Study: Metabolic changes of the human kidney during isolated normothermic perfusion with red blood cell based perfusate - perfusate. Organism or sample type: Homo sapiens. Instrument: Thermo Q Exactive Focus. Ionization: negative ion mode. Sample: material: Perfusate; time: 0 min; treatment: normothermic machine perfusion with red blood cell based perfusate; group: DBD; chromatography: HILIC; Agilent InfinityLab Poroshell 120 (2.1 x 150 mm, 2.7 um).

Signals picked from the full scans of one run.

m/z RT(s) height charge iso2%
154.881 231 5.8e4 - -
159.102 231 5.3e4 - -
112.020 232 6.9e4 - -
260.821 232 3.6e4 - -
295.819 232 2.9e4 - -
126.031 232 6.9e4 - -
263.817 232 4.7e4 - -
248.080 232 3.1e4 - -
260.819 233 3.6e4 - -
138.890 233 1.4e5 - -
158.057 234 4.3e4 - -
232.801 234 3.0e4 - -
134.853 235 6.7e4 - -
112.020 235 6.5e4 - -
157.036 236 6.5e4 - -
110.036 237 5.5e4 - -
118.899 237 3.8e4 - -
172.073 237 1.8e5 - -
134.936 237 6.7e4 - -
105.019 237 4.0e4 - -
113.048 238 2.4e5 - -
179.902 238 5.1e4 - -
176.050 238 3.2e4 - -
177.905 239 7.6e4 - -
263.945 239 3.2e4 - -
119.986 241 4.6e4 - -
181.072 242 6.1e4 - -
112.084 242 5.9e4 - -
211.977 242 2.5e5 - -
176.884 242 3.0e4 - -
265.942 242 2.9e4 - -
134.937 243 6.1e4 - -
129.019 243 3.4e4 - -
144.030 244 4.8e4 - -
148.970 244 3.9e4 - -
121.944 245 1.8e5 - -
157.027 246 3.4e4 - -
135.093 248 6.5e4 - -
105.019 248 4.2e4 - -
174.887 249 8.9e4 - -
407.033 249 7.3e4 - -
153.868 250 1.1e5 - -
155.865 250 7.1e4 - -
197.068 251 3.0e4 - -
199.038 252 2.1e5 - -
124.984 253 5.9e4 - -
409.029 253 2.9e4 - -
178.051 253 5.7e4 - -
105.019 253 3.8e4 - -
134.854 254 3.8e4 - -
105.019 256 3.9e4 - -
214.022 257 3.3e4 - -
201.035 257 7.2e4 - -
304.078 258 3.1e4 - -
157.976 260 4.6e4 - -
134.937 260 3.1e4 - -
105.019 260 4.0e4 - -
330.919 261 8.7e4 1 43
191.858 261 1.0e5 - -
193.854 263 4.8e4 - -
189.861 264 1.3e5 - -
316.890 270 7.9e4 - -
175.124 270 7.3e4 - -
204.924 271 4.5e4 - -
92.034 272 5.2e4 - -
319.152 273 4.6e4 - -
123.056 274 2.2e5 - -
147.004 279 5.4e4 - -
226.057 280 6.1e4 - -
137.072 281 4.8e4 - -
163.061 282 4.8e4 - -
133.050 283 1.5e5 - -
434.052 283 2.9e4 - -
223.082 284 2.2e5 1 -
357.937 284 3.7e4 - -
176.983 287 4.1e4 - -
99.006 287 4.7e4 - -
103.040 288 2.0e5 - -
85.999 288 1.2e5 - -
96.986 288 8.0e4 - -
231.943 289 3.3e4 - -
127.001 289 1.5e5 - -
201.906 289 9.7e4 - -
89.002 297 3.2e4 - -
223.020 299 3.7e4 - -
218.876 299 1.2e5 - -
216.880 300 2.3e5 - -
136.898 301 2.9e4 - -
127.001 302 1.3e5 - -
221.104 303 1.9e5 - -
105.019 305 4.5e4 - -
89.002 305 6.5e4 - -
89.046 306 7.0e4 - -
115.040 307 1.6e5 - -
183.934 308 1.0e5 - -
220.873 309 4.2e4 - -
134.080 311 4.4e4 - -
89.047 312 1.1e5 - -
89.001 313 1.2e5 - -
159.919 313 2.9e4 - -
140.009 314 3.3e4 - -
89.047 314 1.2e5 - -
147.066 315 1.4e5 - -
92.034 315 4.8e4 - -
215.138 315 5.2e4 - -
217.854 316 1.3e5 - -
105.019 316 4.7e4 - -
214.859 316 6.7e4 - -
118.927 317 6.0e4 - -
89.047 318 1.5e5 - -
92.034 318 3.8e4 - -
167.837 318 1.3e5 - -
89.002 319 1.6e5 - -
126.998 320 3.2e4 - -
92.034 320 4.0e4 - -
89.046 320 1.5e5 - -
222.107 321 3.3e4 - -
174.040 321 5.2e4 - -
404.014 321 5.0e4 - -
71.014 321 4.6e4 - -
118.927 322 5.9e4 - -
89.047 322 1.9e5 - -
377.113 322 5.2e4 - -
89.006 322 3.1e4 - -
149.108 323 2.4e5 - -
160.954 324 8.3e4 - -
89.042 324 3.4e4 - -
187.001 324 4.3e4 - -
89.041 324 3.2e4 - -
167.837 324 1.4e5 - -
172.088 324 1.3e5 - -
218.852 324 3.5e4 - -
193.099 325 3.9e4 - -
125.001 325 9.0e4 - -
235.120 325 7.0e4 - -
115.921 326 1.7e5 - -
253.119 326 5.9e4 - -
164.091 326 5.4e4 - -
276.135 326 3.9e4 - -
214.946 326 9.7e4 - -
92.034 326 4.0e4 - -
134.031 326 3.1e4 - -
285.270 327 3.0e4 - -
118.927 327 5.6e4 - -
241.030 327 3.7e4 - -
91.031 328 3.3e4 - -
145.077 328 1.3e5 - -
378.106 329 3.0e4 - -
89.047 329 1.6e5 - -
180.078 329 5.5e4 - -
161.072 330 4.8e4 - -
92.034 330 4.2e4 - -
189.046 330 1.4e5 - -
148.980 330 1.2e5 - -
243.968 330 9.5e4 - -
217.012 330 8.3e4 - -
239.103 330 4.0e4 - -
144.960 330 3.0e4 - -
89.002 331 2.0e5 - -
210.088 331 1.4e5 - -
251.115 331 5.6e4 - -
118.927 331 5.6e4 - -
270.975 331 3.3e4 - -
150.112 331 3.1e4 - -
213.004 332 7.1e4 - -
292.923 332 3.6e4 - -
132.923 332 3.3e4 - -
133.031 333 1.1e5 - -
132.035 333 3.1e4 - -
89.047 333 2.0e5 - -
89.001 333 9.4e4 - -
192.078 333 5.1e4 - -
135.027 333 1.1e5 - -
150.075 333 4.6e4 - -
313.051 334 5.8e4 - -
105.019 334 4.2e4 - -
287.989 335 4.3e4 - -
228.205 335 3.7e4 - -
115.021 336 1.9e5 - -
114.024 336 4.2e4 - -
162.913 337 6.3e4 - -
118.927 337 5.5e4 - -
89.042 337 4.6e4 - -
92.034 337 3.5e4 - -
89.002 338 2.0e5 - -
89.007 338 4.4e4 - -
215.074 338 2.8e4 - -
71.014 338 5.5e4 - -
118.005 338 4.7e4 - -
189.949 338 3.8e4 - -
258.996 338 3.8e4 - -
288.986 339 1.7e5 - -
270.091 339 1.0e5 - -
228.942 339 4.1e4 - -
157.012 339 9.3e4 - -
221.012 339 7.1e4 - -
89.003 340 1.5e5 - -
92.034 340 4.8e4 - -
89.047 340 1.9e5 - -
139.016 340 3.4e4 - -
